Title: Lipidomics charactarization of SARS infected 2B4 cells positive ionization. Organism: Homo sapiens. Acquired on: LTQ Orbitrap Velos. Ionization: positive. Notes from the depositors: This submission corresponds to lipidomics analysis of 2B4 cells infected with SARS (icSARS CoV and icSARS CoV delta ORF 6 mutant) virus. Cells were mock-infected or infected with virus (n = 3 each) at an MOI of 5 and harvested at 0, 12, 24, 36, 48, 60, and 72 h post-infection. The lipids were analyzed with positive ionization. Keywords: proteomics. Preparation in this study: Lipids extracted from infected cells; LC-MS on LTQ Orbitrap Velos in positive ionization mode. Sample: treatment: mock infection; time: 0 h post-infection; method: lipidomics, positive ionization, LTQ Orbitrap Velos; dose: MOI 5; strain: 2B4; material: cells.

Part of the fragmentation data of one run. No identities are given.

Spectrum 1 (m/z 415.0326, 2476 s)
119.0846  100
344.9734  90
326.9627  13
91.0568  12
415.0328  8
399.0023  3

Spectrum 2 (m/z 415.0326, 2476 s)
119.0490  100
326.9473  67
295.0599  28
277.1049  8
126.9650  8
344.9672  6
133.0163  5
397.2247  5
398.8017  4
279.0759  4

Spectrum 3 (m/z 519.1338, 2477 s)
299.0593  100
264.2665  98
281.0490  68
149.0436  50
344.9734  39
265.2702  20
167.0540  16
359.0258  13
415.0328  10
223.0616  6

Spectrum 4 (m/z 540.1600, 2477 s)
301.0568  100
283.0462  59
149.0436  45
419.0297  39
303.0543  37
302.0571  34
151.0405  33
299.0594  27
284.0472  24
300.0604  23

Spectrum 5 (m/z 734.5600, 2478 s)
184.0172  100
185.0121  23
186.0201  11

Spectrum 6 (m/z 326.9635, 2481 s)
326.9621  100
311.9383  2
98.9836  1
296.9150  1

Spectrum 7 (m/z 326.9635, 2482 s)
326.9633  100
250.9827  29
309.2318  8
271.1798  6
270.1699  4
175.1083  3
308.0877  3
267.3194  2
177.1218  2
291.1790  2

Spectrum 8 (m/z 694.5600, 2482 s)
184.0720  100
185.0755  28
186.0762  13

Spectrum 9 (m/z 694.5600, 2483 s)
184.0086  100
185.0021  33
186.0143  16
638.4611  12

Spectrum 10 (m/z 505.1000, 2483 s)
149.0437  100
301.0564  66
346.9711  50
299.0594  49
283.0464  36
417.0309  34
167.0543  33
281.0490  32
151.0402  29
344.9726  26

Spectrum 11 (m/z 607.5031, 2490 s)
551.3510  100
279.2402  47
495.3080  10
589.5361  7
552.4468  5
309.1986  2
265.2112  2
267.2277  2

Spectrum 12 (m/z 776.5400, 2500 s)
391.2869  100
390.2955  71
392.3110  54
386.3025  31
758.6074  30
387.3018  22
385.2982  18
635.5963  10
591.5848  9
577.5776  4

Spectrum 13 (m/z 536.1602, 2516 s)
299.0591  100
281.0487  63
149.0435  43
415.0327  34
344.9730  24
167.0540  14
359.0253  14
223.0616  9
221.0822  9
479.2666  9

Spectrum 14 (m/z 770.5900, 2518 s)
184.0358  100
727.5165  92
185.0369  23
629.5485  22
647.5498  10
186.0318  8
386.2339  5
728.2173  4
505.2733  4
711.5439  3

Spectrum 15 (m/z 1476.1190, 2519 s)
718.6055  100
758.6021  79
732.5712  30
744.6720  20
784.6605  18
692.5992  17
772.6859  14
941.8245  13
760.6060  8
759.6729  8

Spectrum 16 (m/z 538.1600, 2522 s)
301.0566  100
299.0593  92
149.0436  81
417.0311  64
281.0490  63
283.0463  61
300.0598  51
346.9712  34
282.0495  32
167.0540  25

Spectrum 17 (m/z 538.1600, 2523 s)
521.1112  100
505.1049  34
520.1410  14
283.0163  11
281.0219  9
282.0093  5
504.1381  4
521.7207  4

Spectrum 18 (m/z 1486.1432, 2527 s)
768.6399  100
718.6191  87
782.6440  19
732.7202  15
719.6313  11
794.6161  11
744.6891  10
1427.1158  10
769.6393  8
951.7377  8

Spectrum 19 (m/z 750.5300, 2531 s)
609.5336  100
365.2546  41
364.2542  39
366.2535  21
732.5775  18
386.2596  16
387.2655  16
390.2784  13
385.2686  8
610.2009  5

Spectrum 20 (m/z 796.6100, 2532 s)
183.9851  100
184.9889  18
753.4963  14
185.9800  5
655.5574  5
737.5005  2
736.5078  2

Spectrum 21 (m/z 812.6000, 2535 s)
627.5555  100
183.9919  93
184.9971  21
185.9917  6
753.5853  6
769.5546  3
605.6610  3
671.5687  3
207.9352  3
725.6320  3

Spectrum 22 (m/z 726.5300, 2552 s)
365.2641  100
364.2694  70
366.2500  59
708.5593  33
362.2777  30
363.2844  22
361.2788  17
585.6384  4
667.5361  4

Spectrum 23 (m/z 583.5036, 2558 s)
279.2506  100
565.5341  34
527.3915  27
269.2060  20
491.5111  16
285.1985  13
203.1334  9
277.2149  8
509.5966  8
267.1980  7

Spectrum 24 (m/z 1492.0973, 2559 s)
760.6322  100
732.6033  91
758.6459  39
734.5720  33
746.6301  17
774.7126  16
943.8080  9
733.5991  7
1433.1691  7
772.7064  6

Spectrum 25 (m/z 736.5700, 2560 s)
184.0720  100
185.0755  25
186.0762  11
124.9988  2

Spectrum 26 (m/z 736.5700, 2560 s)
184.0148  100
378.2693  34
185.0025  31
186.0195  12
359.2354  11
718.5612  7
376.2473  2

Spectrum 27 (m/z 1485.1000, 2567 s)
768.6715  100
769.6992  87
718.6847  67
719.5876  53
767.6406  40
717.7609  38
795.6177  37
766.6151  37
743.7421  27
742.6473  25

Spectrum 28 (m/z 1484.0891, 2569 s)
768.6241  100
718.6510  67
716.6057  62
794.7778  41
766.5931  39
690.7825  29
732.8488  26
763.7186  21
1425.2047  16
748.7975  16

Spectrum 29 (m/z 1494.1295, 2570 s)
760.5997  100
734.6068  92
748.6191  14
774.6206  14
1435.2234  6
943.6949  6
917.7054  5
733.8250  4
761.5817  4

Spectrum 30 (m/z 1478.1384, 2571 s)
718.6204  100
760.6381  68
744.6366  26
734.6309  16
774.6564  14
732.6602  11
943.6665  10
1419.1777  7
761.6157  4
717.8246  3

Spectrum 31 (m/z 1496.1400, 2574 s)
761.6387  100
735.6145  95
762.6360  63
760.6285  53
734.6292  52
736.6229  47
775.6742  17
749.6333  12
776.6362  10
1437.1438  10

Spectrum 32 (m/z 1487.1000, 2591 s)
884.7004  100
769.6212  84
910.7109  52
768.7037  42
784.6415  37
795.5620  32
1428.0820  31
782.5078  25
780.4249  25
719.6553  24

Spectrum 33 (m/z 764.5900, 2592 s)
184.0721  100
186.0762  42
185.0757  40
187.0799  9
124.9993  2

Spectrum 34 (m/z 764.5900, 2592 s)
184.0123  100
185.0074  53
186.0306  50
623.5173  20
187.0198  11
705.5179  6
609.5474  4
187.9979  3
379.2921  3

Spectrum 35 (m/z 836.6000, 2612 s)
184.0170  100
651.5665  51
185.0203  10
761.7100  3
186.0040  2

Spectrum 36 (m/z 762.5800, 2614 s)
184.0717  100
185.0753  24
186.0760  10

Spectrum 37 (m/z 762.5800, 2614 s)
184.0403  100
185.0345  29
185.9973  11

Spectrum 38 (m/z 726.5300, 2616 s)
365.2604  100
585.5856  83
364.2783  70
366.2490  53
708.5856  37
390.2750  32
362.2814  30
363.2972  22
361.2860  17
337.2733  7

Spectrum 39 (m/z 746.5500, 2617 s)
184.0328  100
703.5173  38
184.9603  12
605.5544  6
186.0223  3
623.5372  3
386.2467  2

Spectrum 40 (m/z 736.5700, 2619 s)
184.0718  100
185.0753  26
186.0762  11

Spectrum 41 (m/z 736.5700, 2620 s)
184.0315  100
185.0325  29
186.0091  13

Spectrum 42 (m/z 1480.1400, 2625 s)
720.6063  100
760.6283  86
719.6383  83
761.6525  60
718.6578  48
734.6290  36
762.6448  35
1421.1184  17
774.7462  17
733.6984  16

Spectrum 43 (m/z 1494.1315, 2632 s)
760.6261  100
734.6074  89
774.6437  16
748.7168  11
943.7576  8
1435.1959  7
917.7350  5
761.6544  5
733.7651  4
732.4830  2

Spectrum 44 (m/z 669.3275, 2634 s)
652.2349  100
295.2536  84
339.9782  28
277.2320  9
613.6191  3

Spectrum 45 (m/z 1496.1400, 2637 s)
761.6331  100
735.6096  82
762.6204  60
760.6289  56
734.6449  53
736.6063  52
775.6323  15
749.6298  12
1437.1282  11
776.6752  8

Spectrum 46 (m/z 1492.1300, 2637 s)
760.6387  100
732.5890  91
774.6261  17
746.6798  14
786.6555  12
761.6672  11
706.5848  10
943.7615  10
758.5870  9
734.6483  9

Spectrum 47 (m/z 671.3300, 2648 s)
654.2198  100
295.2834  49
296.3403  21
297.2961  16
341.9978  13
340.0433  10
277.3105  5
637.9457  3
652.5461  2
340.9659  2

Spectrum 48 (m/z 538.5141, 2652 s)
301.0562  100
299.0594  85
149.0436  71
283.0461  62
281.0487  50
346.9711  45
300.0594  45
264.2663  40
417.0307  39
538.5147  23

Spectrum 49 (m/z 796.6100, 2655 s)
184.0062  100
655.5895  29
185.0021  12
654.5914  4
737.6099  3
653.5062  3
186.0220  3

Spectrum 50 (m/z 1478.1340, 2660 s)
718.6464  100
760.6417  69
774.6495  13
732.7206  12
943.7396  10
744.7047  8
761.7126  7
734.6110  6
1419.2205  5
717.7159  5

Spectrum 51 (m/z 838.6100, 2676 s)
184.0262  100
653.6002  65
185.0159  22
186.0079  6
627.6349  2

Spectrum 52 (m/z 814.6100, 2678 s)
184.0718  100
185.0755  22
673.5108  20
186.0762  11
164.0069  7
120.9650  5
651.5285  5

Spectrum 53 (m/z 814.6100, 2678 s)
771.5051  100
673.5391  89
629.5637  76
184.0038  73
772.5364  27
674.5406  25
184.9924  21
755.4990  18
185.9910  11
691.5412  8

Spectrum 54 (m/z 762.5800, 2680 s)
184.0187  100
185.0152  29
378.2656  17
186.0191  11
385.2853  6
744.6360  2

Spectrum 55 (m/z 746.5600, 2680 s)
184.0400  100
605.5926  72
703.4926  16
604.6187  8
603.5968  6
185.0422  6
577.5683  4

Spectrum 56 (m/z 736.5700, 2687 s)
184.0356  100
185.0128  30
186.0395  13
378.2832  6
718.5393  3

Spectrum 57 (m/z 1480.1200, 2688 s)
760.6428  100
719.6384  99
720.6338  94
718.6180  65
761.6434  51
734.6355  40
762.6145  38
746.6306  27
732.5978  25
774.6628  24

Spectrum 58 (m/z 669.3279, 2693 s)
652.2629  100
295.2559  79
339.9749  26
277.2454  8
650.9268  3

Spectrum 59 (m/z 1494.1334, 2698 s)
760.6002  100
734.6145  90
774.6270  16
748.6245  14
761.6140  12
733.5975  11
732.6951  8
762.6007  6
943.8250  5
1435.1735  5

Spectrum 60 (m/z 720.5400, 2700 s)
579.5507  100
184.0419  19
578.5842  14
577.5876  10
580.1663  5
185.0202  2

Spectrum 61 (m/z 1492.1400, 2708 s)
732.6107  100
760.6104  92
774.6219  17
786.6265  14
706.5771  13
746.5963  12
943.6927  8
1433.2151  7
758.6095  7
734.6172  6

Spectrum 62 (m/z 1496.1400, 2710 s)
761.6985  100
735.6246  83
762.6391  71
760.6566  56
734.6243  53
736.6443  41
775.6907  14
749.7482  13
748.5880  12
776.7418  12

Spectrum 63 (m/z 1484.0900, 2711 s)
736.7694  100
735.7127  94
716.6757  50
750.6688  45
734.7842  40
794.7043  33
718.5890  33
768.7581  27
845.8573  27
766.7334  21

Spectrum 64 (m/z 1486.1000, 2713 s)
718.6689  100
768.7731  97
782.7540  65
794.6295  51
770.7742  45
719.6232  35
692.6136  33
716.6251  32
952.5771  29
691.9092  21

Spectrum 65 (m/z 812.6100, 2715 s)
184.0497  100
627.5618  19
185.0164  11
186.0462  2

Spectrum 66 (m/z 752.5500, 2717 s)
611.5618  100
390.2896  61
393.2860  31
392.2935  26
734.5758  25
365.2533  20
363.2935  18
394.3044  18
364.2702  17
366.2673  10

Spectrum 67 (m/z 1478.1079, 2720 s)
718.5898  100
760.6218  66
732.6979  22
774.6864  16
786.7305  9
692.6602  8
761.6398  7
1419.2280  6
943.7012  6
744.6721  5

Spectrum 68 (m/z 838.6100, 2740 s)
653.5985  100
184.0171  96
184.9968  21
186.0284  4
652.6622  3

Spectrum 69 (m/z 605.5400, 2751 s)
265.2117  100
267.2416  43
266.2227  29
321.2663  27
549.3725  24
247.2058  20
531.5931  18
149.0660  8
249.2581  7
323.2405  7

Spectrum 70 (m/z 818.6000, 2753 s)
184.0210  100
633.6388  30
677.6141  22
759.6000  14
550.3554  11
758.7048  3
508.4817  3
184.9264  3
760.6973  3

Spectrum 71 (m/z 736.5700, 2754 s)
184.0293  100
185.0280  30
186.0109  13
378.2629  8
693.4668  3
718.5175  3
359.3015  3
376.2423  2
350.3091  2

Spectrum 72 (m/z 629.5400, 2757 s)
342.2860  100
341.2898  74
343.3015  61
345.2492  8
270.1771  6
271.2040  5
269.2093  4
203.1504  4
204.1322  3
344.2673  3

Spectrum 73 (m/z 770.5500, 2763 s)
629.5762  100
184.0305  30
628.6527  26
627.6208  9
630.3587  4

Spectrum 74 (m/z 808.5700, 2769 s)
749.5779  100
184.0391  91
625.5706  18
653.6033  5
748.7537  4
750.5383  3
185.0066  3

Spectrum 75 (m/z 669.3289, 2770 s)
652.3224  100
295.2440  88
613.4557  68
339.9792  28
651.6672  15
277.3152  11
557.4635  6
650.8658  6
311.3002  4
545.6058  4

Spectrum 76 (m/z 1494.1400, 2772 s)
760.6006  100
734.6099  92
774.6876  18
761.6327  16
733.6091  13
748.6135  11
732.6241  8
943.7050  7
762.6154  7
917.7437  7

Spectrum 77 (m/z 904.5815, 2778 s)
605.6738  100
782.6520  88
322.1102  71
787.8557  58
887.3499  43
786.8699  38
604.8458  37
283.2431  30
603.5963  27
888.0676  25

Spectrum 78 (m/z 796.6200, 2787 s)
655.6199  100
184.0290  74
654.6332  14
737.5548  13
653.6137  8
185.0322  4
613.5804  3

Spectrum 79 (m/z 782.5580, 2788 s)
723.5225  100
184.0302  57
627.5820  27
599.5452  18
641.5801  4
724.4622  2
722.6678  2

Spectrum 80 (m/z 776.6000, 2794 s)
184.0255  100
390.2938  57
185.0008  27
387.2974  21
392.3078  17
758.6000  14
186.0179  10
635.6255  6
385.2779  5
591.6079  5

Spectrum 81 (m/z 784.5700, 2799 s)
184.0199  100
724.5314  32
725.5408  22
629.5865  17
600.5380  6
184.9960  4
601.5551  3
628.5810  3
723.5397  3
599.5349  2

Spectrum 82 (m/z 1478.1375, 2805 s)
760.6077  100
718.5879  91
744.6117  20
734.6003  19
774.6091  17
732.6090  15
1419.1477  8
943.6570  8
719.2959  5
901.7264  4

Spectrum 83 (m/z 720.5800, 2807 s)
184.0407  100
185.0185  19
579.5667  17
186.0184  7
479.3573  3
480.3666  3
578.5688  2

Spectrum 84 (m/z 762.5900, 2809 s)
184.0314  100
185.0168  29
186.0254  12
577.6358  6
378.2852  4

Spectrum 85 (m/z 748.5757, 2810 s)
184.0383  100
364.2685  52
385.2731  20
730.5584  9
185.0065  7
607.5680  5
390.2826  3
705.5148  3
186.0190  2

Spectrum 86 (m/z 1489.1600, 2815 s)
744.6496  100
745.6471  88
758.6771  13
759.6736  12
770.6981  9
771.6431  9
928.7258  8
718.6696  7
719.6398  7
927.7369  7

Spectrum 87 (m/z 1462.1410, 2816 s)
745.6514  100
744.6486  91
719.6075  90
718.6270  84
732.6175  14
758.6683  13
733.7107  12
1404.2257  10
759.6882  10
928.7855  9

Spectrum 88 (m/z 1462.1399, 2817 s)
744.6466  100
718.6167  97
732.6652  12
758.6426  11
927.7285  9
901.6763  7
1403.1921  5

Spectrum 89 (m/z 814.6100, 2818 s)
184.0412  100
629.6013  41
185.0088  23
186.0149  6
755.6293  6
673.5850  4
771.5358  4
628.7040  2

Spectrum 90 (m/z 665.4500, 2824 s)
609.4191  100
608.5417  30
553.3857  13
552.4055  6
610.1372  4

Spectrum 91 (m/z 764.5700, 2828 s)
378.2674  100
387.2975  44
623.5667  23
746.6137  18
184.0057  9
404.2627  9
185.0152  4
579.4427  4
406.2668  4
186.0283  4

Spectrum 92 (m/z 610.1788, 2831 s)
285.0078  100
355.0674  78
221.0829  46
299.0598  40
149.0439  32
239.0933  26
281.0494  25
400.9821  20
344.9741  15
418.9925  15

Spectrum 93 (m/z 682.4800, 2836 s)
264.2183  100
536.5869  98
502.5942  96
558.7246  76
665.5559  76
520.6231  59
673.6074  48
345.2306  41
664.5693  30
490.7169  22

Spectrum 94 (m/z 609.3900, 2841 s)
553.3616  100
355.0980  78
552.4024  24
497.3345  9
554.0381  5
496.3229  4
371.1042  4
281.0469  4
577.1573  4
221.0756  4

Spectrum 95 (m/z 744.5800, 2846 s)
184.0320  100
603.5673  36
504.3683  10
184.8633  2
480.3456  2

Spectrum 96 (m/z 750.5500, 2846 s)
364.2593  100
390.2870  64
387.2807  43
392.3064  40
732.5704  30
361.2686  17
609.5933  12
184.0348  11
359.2926  11
185.0399  5

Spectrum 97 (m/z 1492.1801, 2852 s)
746.6425  100
760.6727  19
747.6304  15
745.6694  11
748.6516  10
774.6368  9
744.6173  8
929.7620  7
718.6166  7
732.6705  6

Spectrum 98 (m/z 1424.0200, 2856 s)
706.6908  100
718.6248  65
720.6722  29
721.7174  20
704.3159  18
706.0725  16
901.7159  15
732.7715  15
904.8350  15
760.9221  14

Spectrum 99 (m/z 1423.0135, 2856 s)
718.6698  100
902.8367  48
705.4725  47
1364.1941  36
901.6902  30
720.6299  26
903.8766  21
790.6138  18
1405.2126  16
678.8027  15

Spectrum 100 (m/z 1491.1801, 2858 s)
746.6650  100
747.6536  94
744.6299  64
745.6451  61
773.7659  14
772.6807  14
758.6628  12
760.6588  12
759.6462  11
761.6949  10
